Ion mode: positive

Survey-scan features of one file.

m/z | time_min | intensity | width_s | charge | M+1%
682.577 | 16.26 | 5.3e1 | 4 | - | -
696.588 | 16.26 | 4.7e1 | 4 | - | -
186.981 | 16.26 | 4.6e1 | 11 | - | -
389.273 | 16.26 | 4.2e1 | 5 | - | -
284.907 | 16.26 | 4.1e1 | 4 | - | -
514.513 | 16.26 | 3.6e1 | 4 | - | -
282.273 | 16.26 | 3.5e1 | 5 | - | -
531.424 | 16.27 | 1.3e2 | 6 | - | -
542.415 | 16.27 | 1.3e2 | 5 | - | -
591.541 | 16.27 | 1.0e2 | 9 | - | -
492.435 | 16.27 | 9.5e1 | 7 | - | -
371.094 | 16.27 | 5.5e1 | 4 | - | -
217.101 | 16.27 | 5.2e1 | 3 | - | -
397.329 | 16.27 | 5.0e1 | 6 | - | -
751.509 | 16.27 | 4.6e1 | 4 | - | -
556.440 | 16.28 | 1.3e2 | 8 | - | -
537.495 | 16.28 | 1.2e2 | 6 | - | -
697.414 | 16.28 | 1.2e2 | 3 | - | -
539.515 | 16.28 | 9.8e1 | 9 | - | -
599.498 | 16.28 | 8.4e1 | 8 | - | -
616.559 | 16.28 | 8.3e1 | 5 | - | -
354.283 | 16.28 | 5.9e1 | 14 | - | -
480.434 | 16.29 | 1.0e2 | 5 | - | -
597.596 | 16.29 | 5.0e1 | 4 | - | -
775.190 | 16.29 | 3.7e1 | 6 | - | -
612.516 | 16.29 | 9.3e1 | 6 | - | -
969.620 | 16.29 | 4.7e1 | 7 | - | -
663.205 | 16.30 | 1.0e2 | 7 | - | -
561.503 | 16.30 | 6.8e1 | 5 | - | -
425.367 | 16.30 | 6.4e1 | 4 | - | -
664.190 | 16.30 | 4.7e1 | 7 | - | -
665.297 | 16.30 | 4.6e1 | 4 | - | -
1111.671 | 16.30 | 3.4e1 | 4 | - | -
1277.502 | 16.31 | 1.1e2 | 4 | 1 | 79
687.246 | 16.31 | 1.1e2 | 5 | 1 | 61
648.302 | 16.31 | 9.6e1 | 4 | - | -
146.981 | 16.31 | 8.0e1 | 48 | - | -
651.268 | 16.31 | 6.7e1 | 6 | - | -
721.240 | 16.31 | 5.4e1 | 4 | - | -
707.264 | 16.31 | 5.1e1 | 4 | - | -
1238.506 | 16.31 | 4.7e1 | 3 | - | -
608.525 | 16.32 | 1.3e2 | 4 | - | -
705.252 | 16.32 | 1.2e2 | 6 | 1 | 51
1227.504 | 16.32 | 9.9e1 | 5 | - | -
685.261 | 16.32 | 9.5e1 | 5 | - | -
611.037 | 16.32 | 9.4e1 | 4 | 2 | 97
587.469 | 16.32 | 8.5e1 | 4 | - | -
1218.502 | 16.32 | 8.2e1 | 3 | - | -
654.253 | 16.32 | 8.1e1 | 7 | - | -
712.276 | 16.32 | 7.9e1 | 4 | - | -
595.234 | 16.32 | 7.2e1 | 2 | - | -
605.265 | 16.32 | 7.1e1 | 9 | - | -
696.280 | 16.32 | 6.6e1 | 5 | - | -
575.516 | 16.32 | 6.4e1 | 4 | - | -
653.247 | 16.32 | 6.1e1 | 6 | - | -
1293.495 | 16.32 | 5.7e1 | 4 | - | -
684.252 | 16.32 | 5.1e1 | 4 | - | -
677.247 | 16.32 | 4.6e1 | 6 | - | -
1403.399 | 16.32 | 4.4e1 | 4 | - | -
784.547 | 16.32 | 4.3e1 | 3 | - | -
581.225 | 16.32 | 3.5e1 | 2 | - | -
1041.599 | 16.32 | 3.3e1 | 5 | - | -
1277.516 | 16.33 | 1.2e2 | 5 | 1 | 74
1228.515 | 16.33 | 1.2e2 | 3 | - | -
1278.498 | 16.33 | 1.0e2 | 5 | - | -
637.246 | 16.33 | 9.4e1 | 5 | - | -
728.263 | 16.33 | 7.1e1 | 3 | - | -
703.244 | 16.33 | 7.0e1 | 3 | - | -
667.267 | 16.33 | 6.6e1 | 5 | - | -
717.257 | 16.33 | 6.2e1 | 4 | - | -
1248.519 | 16.33 | 6.2e1 | 4 | - | -
516.425 | 16.33 | 6.0e1 | 5 | - | -
1307.507 | 16.33 | 6.0e1 | 2 | - | -
683.258 | 16.33 | 5.6e1 | 3 | - | -
643.248 | 16.33 | 5.5e1 | 4 | - | -
1283.512 | 16.33 | 5.1e1 | 3 | - | -
737.240 | 16.33 | 4.6e1 | 2 | - | -
698.287 | 16.33 | 4.5e1 | 4 | - | -
680.290 | 16.33 | 4.4e1 | 5 | - | -
1097.662 | 16.33 | 3.8e1 | 5 | - | -
610.040 | 16.34 | 1.3e2 | 4 | - | -
608.625 | 16.34 | 1.3e2 | 3 | - | -
663.195 | 16.34 | 1.1e2 | 7 | - | -
1251.487 | 16.34 | 9.6e1 | 5 | 1 | 99
667.254 | 16.34 | 7.3e1 | 3 | - | -
1295.503 | 16.34 | 6.8e1 | 2 | 1 | 80
519.450 | 16.34 | 6.8e1 | 3 | - | -
1404.427 | 16.34 | 4.3e1 | 5 | - | -
1067.615 | 16.34 | 3.4e1 | 5 | - | -
726.259 | 16.34 | 3.2e1 | 3 | - | -
609.840 | 16.35 | 9.8e1 | 2 | - | -
964.681 | 16.35 | 8.1e1 | 5 | 1 | 73
713.274 | 16.35 | 6.2e1 | 5 | - | -
505.436 | 16.35 | 5.7e1 | 3 | - | -
489.329 | 16.35 | 5.5e1 | 6 | - | -
1055.626 | 16.35 | 4.1e1 | 5 | - | -
494.443 | 16.35 | 9.1e1 | 4 | - | -
513.391 | 16.35 | 7.8e1 | 6 | - | -
509.469 | 16.35 | 7.1e1 | 4 | - | -
583.468 | 16.35 | 4.2e1 | 2 | - | -
335.272 | 16.36 | 1.3e2 | 75 | - | -
568.446 | 16.36 | 6.6e1 | 10 | - | -
557.432 | 16.37 | 8.7e1 | 3 | - | -
184.985 | 16.37 | 8.5e1 | 15 | - | -
525.502 | 16.37 | 8.0e1 | 6 | - | -
499.387 | 16.37 | 7.3e1 | 6 | - | -
940.564 | 16.37 | 6.9e1 | 6 | - | -
658.597 | 16.37 | 5.8e1 | 6 | - | -
352.295 | 16.37 | 4.5e1 | 5 | - | -
934.651 | 16.37 | 4.3e1 | 6 | - | -
736.471 | 16.37 | 4.0e1 | 3 | - | -
424.355 | 16.38 | 1.1e2 | 22 | - | -
523.488 | 16.38 | 9.3e1 | 4 | - | -
613.508 | 16.38 | 7.9e1 | 7 | - | -
947.481 | 16.38 | 7.1e1 | 4 | - | -
629.534 | 16.38 | 6.7e1 | 5 | - | -
820.443 | 16.38 | 5.9e1 | 3 | - | -
659.486 | 16.38 | 5.7e1 | 5 | - | -
934.502 | 16.38 | 4.6e1 | 3 | - | -
900.496 | 16.39 | 1.3e2 | 5 | 1 | 47
605.546 | 16.39 | 1.3e2 | 6 | - | -
551.505 | 16.39 | 1.2e2 | 4 | - | -
601.492 | 16.39 | 9.3e1 | 7 | - | -
860.458 | 16.39 | 8.9e1 | 5 | - | -
521.466 | 16.39 | 8.4e1 | 8 | - | -
513.405 | 16.39 | 8.0e1 | 4 | - | -
501.380 | 16.39 | 7.7e1 | 4 | - | -
443.329 | 16.39 | 7.3e1 | 8 | - | -
603.542 | 16.39 | 7.0e1 | 5 | - | -
941.573 | 16.39 | 6.8e1 | 5 | - | -
497.459 | 16.39 | 6.7e1 | 6 | - | -
555.554 | 16.39 | 6.2e1 | 9 | - | -
514.418 | 16.39 | 6.0e1 | 7 | - | -
897.560 | 16.39 | 4.5e1 | 5 | - | -
881.588 | 16.40 | 1.2e2 | 6 | - | -
646.596 | 16.40 | 1.1e2 | 6 | - | -
455.382 | 16.40 | 1.0e2 | 7 | - | -
650.619 | 16.40 | 9.2e1 | 4 | - | -
465.389 | 16.40 | 8.8e1 | 6 | - | -
527.412 | 16.40 | 8.0e1 | 3 | - | -
439.372 | 16.40 | 7.4e1 | 3 | - | -
503.413 | 16.40 | 7.3e1 | 7 | - | -
377.292 | 16.40 | 6.6e1 | 6 | - | -
676.635 | 16.40 | 6.4e1 | 5 | - | -
488.392 | 16.40 | 6.4e1 | 3 | - | -
555.435 | 16.40 | 6.0e1 | 4 | - | -
436.374 | 16.40 | 5.7e1 | 9 | - | -
660.475 | 16.40 | 5.6e1 | 5 | - | -
433.342 | 16.40 | 5.6e1 | 7 | - | -
651.637 | 16.40 | 4.1e1 | 4 | - | -
407.328 | 16.40 | 3.6e1 | 3 | - | -
535.472 | 16.40 | 1.1e2 | 4 | - | -
584.485 | 16.40 | 1.1e2 | 5 | - | -
656.553 | 16.40 | 1.0e2 | 4 | - | -
507.442 | 16.40 | 1.0e2 | 15 | - | -
626.525 | 16.40 | 9.8e1 | 5 | - | -
670.554 | 16.40 | 9.3e1 | 4 | - | -
643.534 | 16.40 | 8.0e1 | 4 | - | -
838.565 | 16.40 | 8.0e1 | 3 | - | -
692.667 | 16.40 | 5.7e1 | 5 | - | -
878.626 | 16.40 | 5.5e1 | 4 | - | -
349.286 | 16.40 | 4.9e1 | 9 | - | -
427.376 | 16.40 | 3.6e1 | 5 | - | -
678.224 | 16.40 | 3.3e1 | 7 | - | -
438.373 | 16.41 | 1.1e2 | 28 | - | -
485.373 | 16.41 | 1.0e2 | 15 | - | -
607.567 | 16.41 | 9.7e1 | 3 | - | -
595.571 | 16.41 | 7.2e1 | 3 | - | -
459.345 | 16.41 | 7.2e1 | 7 | - | -
435.351 | 16.41 | 7.0e1 | 3 | - | -
474.370 | 16.41 | 5.0e1 | 8 | - | -
611.164 | 16.41 | 4.6e1 | 4 | - | -
460.366 | 16.41 | 3.9e1 | 6 | - | -
542.422 | 16.42 | 1.3e2 | 6 | - | -
628.553 | 16.42 | 8.5e1 | 2 | - | -
451.386 | 16.42 | 7.7e1 | 11 | - | -
475.379 | 16.42 | 7.4e1 | 8 | - | -
453.392 | 16.42 | 6.9e1 | 11 | - | -
497.468 | 16.42 | 6.4e1 | 6 | - | -
541.531 | 16.42 | 4.6e1 | 10 | - | -
659.601 | 16.42 | 4.4e1 | 7 | - | -
338.332 | 16.42 | 4.1e1 | 4 | - | -
441.351 | 16.43 | 1.1e2 | 9 | - | -
519.447 | 16.43 | 8.6e1 | 6 | - | -
802.596 | 16.43 | 7.7e1 | 8 | - | -
481.429 | 16.43 | 7.5e1 | 7 | - | -
569.464 | 16.43 | 5.9e1 | 6 | - | -
448.363 | 16.43 | 5.7e1 | 3 | - | -
470.449 | 16.43 | 5.7e1 | 8 | - | -
716.517 | 16.43 | 5.4e1 | 3 | - | -
539.415 | 16.43 | 4.8e1 | 5 | - | -
195.120 | 16.43 | 3.3e1 | 5 | - | -
512.397 | 16.44 | 1.3e2 | 15 | - | -
410.341 | 16.44 | 1.2e2 | 8 | - | -
532.460 | 16.44 | 1.1e2 | 22 | - | -
537.494 | 16.44 | 1.1e2 | 14 | - | -
480.425 | 16.44 | 1.1e2 | 11 | - | -
539.510 | 16.44 | 9.6e1 | 5 | - | -
621.578 | 16.44 | 9.1e1 | 3 | - | -
790.570 | 16.44 | 8.7e1 | 8 | - | -
730.437 | 16.44 | 8.6e1 | 5 | - | -
561.488 | 16.44 | 8.6e1 | 9 | - | -
495.439 | 16.44 | 8.5e1 | 5 | - | -
641.527 | 16.44 | 7.9e1 | 12 | - | -
439.383 | 16.44 | 6.2e1 | 6 | - | -
462.388 | 16.44 | 5.5e1 | 5 | - | -
484.477 | 16.44 | 5.0e1 | 16 | - | -
427.372 | 16.44 | 4.4e1 | 5 | - | -
402.283 | 16.44 | 4.4e1 | 7 | - | -
559.462 | 16.45 | 9.8e1 | 8 | - | -
479.410 | 16.45 | 9.4e1 | 12 | - | -
688.638 | 16.45 | 8.3e1 | 14 | - | -
624.620 | 16.45 | 7.8e1 | 4 | - | -
545.456 | 16.45 | 7.8e1 | 10 | - | -
838.554 | 16.45 | 7.1e1 | 2 | - | -
436.368 | 16.45 | 6.8e1 | 5 | - | -
511.488 | 16.45 | 6.6e1 | 13 | - | -
336.288 | 16.45 | 6.5e1 | 5 | - | -
533.355 | 16.45 | 6.1e1 | 4 | - | -
500.397 | 16.45 | 4.1e1 | 5 | - | -
563.504 | 16.46 | 1.3e2 | 7 | - | -
634.592 | 16.46 | 1.2e2 | 4 | - | -
557.440 | 16.46 | 1.0e2 | 7 | - | -
553.528 | 16.46 | 9.2e1 | 20 | - | -
518.451 | 16.46 | 8.8e1 | 5 | - | -
477.389 | 16.46 | 8.4e1 | 11 | - | -
517.432 | 16.46 | 8.0e1 | 2 | - | -
599.486 | 16.46 | 8.0e1 | 9 | - | -
476.402 | 16.46 | 5.9e1 | 6 | - | -
457.342 | 16.46 | 5.1e1 | 9 | - | -
381.307 | 16.46 | 4.9e1 | 4 | - | -
560.492 | 16.46 | 1.3e2 | 23 | - | -
607.561 | 16.46 | 1.2e2 | 4 | - | -
475.384 | 16.46 | 7.6e1 | 6 | - | -
501.387 | 16.46 | 7.2e1 | 5 | - | -
488.398 | 16.46 | 6.6e1 | 5 | - | -
415.294 | 16.46 | 6.5e1 | 4 | - | -
394.333 | 16.46 | 6.3e1 | 15 | - | -
366.311 | 16.47 | 9.0e1 | 8 | - | -
758.575 | 16.47 | 8.0e1 | 4 | - | -
569.449 | 16.47 | 7.1e1 | 5 | - | -
541.422 | 16.47 | 6.5e1 | 4 | - | -
498.493 | 16.47 | 6.5e1 | 9 | - | -
570.582 | 16.47 | 4.4e1 | 4 | - | -
717.538 | 16.47 | 4.3e1 | 7 | - | -
497.378 | 16.47 | 3.8e1 | 6 | - | -
615.498 | 16.48 | 1.2e2 | 5 | - | -
705.489 | 16.48 | 1.2e2 | 5 | - | -
664.635 | 16.48 | 8.9e1 | 11 | - | -
449.363 | 16.48 | 8.7e1 | 18 | - | -
423.345 | 16.48 | 8.5e1 | 4 | - | -
790.582 | 16.48 | 8.5e1 | 8 | - | -
674.632 | 16.48 | 6.9e1 | 3 | - | -
393.312 | 16.48 | 5.6e1 | 8 | - | -
457.333 | 16.48 | 4.9e1 | 10 | - | -
697.576 | 16.48 | 4.7e1 | 6 | - | -
426.387 | 16.48 | 4.1e1 | 9 | - | -
611.616 | 16.48 | 4.1e1 | 3 | - | -
368.299 | 16.48 | 3.9e1 | 7 | - | -
434.357 | 16.48 | 3.6e1 | 15 | - | -
554.544 | 16.49 | 1.3e2 | 5 | - | -
571.454 | 16.49 | 1.2e2 | 12 | - | -
648.612 | 16.49 | 1.2e2 | 19 | - | -
505.428 | 16.49 | 8.9e1 | 19 | - | -
676.629 | 16.49 | 8.5e1 | 6 | - | -
498.483 | 16.49 | 7.1e1 | 12 | - | -
765.488 | 16.49 | 5.6e1 | 6 | - | -
527.521 | 16.49 | 4.2e1 | 15 | - | -
568.559 | 16.50 | 1.3e2 | 5 | 1 | 48
527.415 | 16.50 | 9.9e1 | 8 | - | -
487.367 | 16.50 | 9.6e1 | 8 | - | -
513.402 | 16.50 | 9.1e1 | 8 | - | -
477.396 | 16.50 | 8.9e1 | 12 | - | -
443.322 | 16.50 | 8.8e1 | 8 | - | -
499.384 | 16.50 | 7.9e1 | 3 | - | -
575.513 | 16.50 | 7.3e1 | 5 | - | -
924.239 | 16.50 | 5.0e1 | 3 | - | -
349.284 | 16.50 | 4.8e1 | 6 | - | -
403.287 | 16.50 | 4.4e1 | 3 | - | -
591.535 | 16.51 | 1.2e2 | 10 | - | -
668.573 | 16.51 | 8.9e1 | 6 | - | -
465.400 | 16.51 | 8.5e1 | 8 | - | -
473.355 | 16.51 | 8.1e1 | 6 | - | -
597.484 | 16.51 | 7.5e1 | 7 | - | -
453.399 | 16.51 | 5.4e1 | 7 | - | -
665.650 | 16.51 | 5.3e1 | 5 | - | -
139.991 | 16.51 | 4.8e1 | 7 | - | -
358.259 | 16.51 | 3.8e1 | 4 | - | -
195.122 | 16.51 | 3.2e1 | 6 | - | -
508.460 | 16.51 | 1.3e2 | 4 | - | -
630.567 | 16.51 | 1.1e2 | 11 | - | -
593.560 | 16.51 | 1.0e2 | 6 | - | -
721.459 | 16.51 | 5.9e1 | 3 | - | -
469.292 | 16.51 | 5.3e1 | 4 | - | -
182.190 | 16.51 | 3.2e1 | 7 | - | -
531.416 | 16.52 | 1.2e2 | 11 | - | -
603.516 | 16.52 | 1.1e2 | 4 | - | -
609.584 | 16.52 | 9.1e1 | 4 | - | -
273.163 | 16.52 | 9.0e1 | 25 | - | -
519.440 | 16.52 | 8.4e1 | 4 | - | -
652.641 | 16.52 | 8.1e1 | 5 | - | -
511.478 | 16.52 | 7.9e1 | 4 | - | -
663.446 | 16.52 | 6.1e1 | 13 | - | -
371.270 | 16.52 | 5.5e1 | 7 | - | -
710.609 | 16.52 | 5.4e1 | 8 | - | -
354.279 | 16.52 | 5.4e1 | 23 | - | -
407.324 | 16.52 | 4.6e1 | 7 | - | -
500.492 | 16.52 | 3.6e1 | 5 | - | -
661.470 | 16.53 | 1.3e2 | 7 | - | -
735.435 | 16.53 | 9.9e1 | 7 | - | -
492.428 | 16.53 | 9.2e1 | 21 | - | -
518.444 | 16.53 | 8.7e1 | 5 | - | -
706.502 | 16.53 | 7.7e1 | 7 | - | -
489.399 | 16.53 | 7.7e1 | 5 | - | -
617.557 | 16.53 | 7.1e1 | 11 | - | -
217.103 | 16.53 | 6.2e1 | 19 | - | -
470.451 | 16.53 | 5.9e1 | 11 | - | -
707.483 | 16.53 | 5.4e1 | 3 | - | -
291.247 | 16.53 | 5.3e1 | 12 | - | -
433.336 | 16.53 | 5.2e1 | 6 | - | -
365.278 | 16.53 | 4.5e1 | 10 | - | -
353.285 | 16.53 | 3.8e1 | 11 | - | -
636.622 | 16.54 | 9.2e1 | 5 | - | -
585.471 | 16.54 | 8.4e1 | 5 | - | -
726.613 | 16.54 | 7.4e1 | 4 | - | -
367.299 | 16.54 | 7.1e1 | 13 | - | -
924.233 | 16.54 | 6.5e1 | 8 | 1 | 86
677.448 | 16.54 | 6.3e1 | 9 | - | -
736.423 | 16.54 | 5.7e1 | 5 | - | -
324.325 | 16.54 | 4.5e1 | 4 | - | -
426.375 | 16.54 | 4.1e1 | 5 | - | -
655.217 | 16.54 | 4.0e1 | 3 | - | -
616.444 | 16.55 | 1.0e2 | 12 | - | -
530.438 | 16.55 | 8.6e1 | 6 | - | -
688.504 | 16.55 | 6.2e1 | 6 | - | -
666.656 | 16.55 | 5.6e1 | 5 | - | -
402.279 | 16.55 | 5.1e1 | 10 | - | -
724.614 | 16.55 | 4.7e1 | 8 | - | -
291.252 | 16.55 | 4.6e1 | 6 | - | -
791.566 | 16.55 | 4.3e1 | 4 | - | -
684.560 | 16.56 | 9.9e1 | 6 | - | -
558.465 | 16.56 | 9.0e1 | 3 | - | -
706.670 | 16.56 | 5.2e1 | 5 | - | -
697.568 | 16.56 | 4.5e1 | 3 | - | -
762.508 | 16.56 | 3.8e1 | 4 | - | -
458.354 | 16.56 | 3.5e1 | 4 | - | -
215.124 | 16.56 | 3.5e1 | 6 | - | -
617.455 | 16.57 | 1.3e2 | 4 | - | -
521.457 | 16.57 | 1.0e2 | 14 | - | -
545.436 | 16.57 | 1.0e2 | 7 | - | -
518.453 | 16.57 | 8.6e1 | 6 | - | -
644.583 | 16.57 | 8.4e1 | 3 | - | -
664.646 | 16.57 | 8.4e1 | 10 | - | -
423.341 | 16.57 | 8.3e1 | 4 | - | -
461.363 | 16.57 | 7.5e1 | 11 | - | -
727.599 | 16.57 | 6.0e1 | 3 | - | -
716.523 | 16.57 | 5.7e1 | 11 | - | -
793.544 | 16.57 | 5.6e1 | 8 | - | -
760.548 | 16.57 | 5.6e1 | 10 | - | -
631.584 | 16.57 | 5.3e1 | 5 | - | -
611.600 | 16.57 | 4.9e1 | 6 | - | -
661.627 | 16.57 | 4.3e1 | 3 | - | -
369.308 | 16.57 | 3.9e1 | 7 | - | -
557.439 | 16.57 | 1.0e2 | 4 | - | -
455.378 | 16.57 | 9.9e1 | 3 | - | -
626.510 | 16.57 | 9.8e1 | 8 | - | -
459.338 | 16.57 | 9.1e1 | 8 | - | -
633.563 | 16.57 | 8.6e1 | 7 | - | -
435.356 | 16.57 | 7.6e1 | 30 | - | -
654.189 | 16.57 | 7.2e1 | 8 | - | -
439.375 | 16.57 | 7.0e1 | 7 | - | -
712.604 | 16.57 | 6.3e1 | 4 | - | -
415.294 | 16.57 | 6.1e1 | 5 | - | -
649.618 | 16.57 | 5.4e1 | 4 | - | -
500.397 | 16.57 | 4.8e1 | 4 | - | -
142.097 | 16.57 | 3.4e1 | 16 | - | -
669.179 | 16.58 | 1.1e2 | 4 | 1 | 67
547.466 | 16.58 | 8.3e1 | 4 | - | -
366.315 | 16.58 | 8.2e1 | 3 | - | -
690.646 | 16.58 | 7.6e1 | 13 | - | -
832.596 | 16.58 | 4.7e1 | 5 | - | -
582.578 | 16.59 | 1.2e2 | 9 | - | -
617.449 | 16.59 | 1.1e2 | 5 | 1 | 58
581.558 | 16.59 | 9.2e1 | 11 | - | -
658.602 | 16.59 | 7.0e1 | 3 | - | -
674.633 | 16.59 | 6.4e1 | 5 | - | -
621.592 | 16.59 | 6.1e1 | 3 | - | -
674.482 | 16.59 | 4.5e1 | 5 | - | -
925.225 | 16.59 | 3.9e1 | 3 | - | -
565.518 | 16.60 | 1.2e2 | 6 | - | -
379.296 | 16.60 | 1.2e2 | 60 | - | -
626.181 | 16.60 | 1.2e2 | 9 | 1 | 41
670.564 | 16.60 | 1.2e2 | 11 | - | -
195.122 | 16.60 | 3.5e1 | 6 | - | -
338.334 | 16.60 | 3.3e1 | 6 | - | -
508.467 | 16.61 | 1.2e2 | 4 | - | -
627.519 | 16.61 | 9.9e1 | 11 | - | -
582.470 | 16.61 | 9.5e1 | 8 | - | -
751.512 | 16.61 | 5.4e1 | 5 | - | -
368.295 | 16.61 | 4.0e1 | 4 | - | -
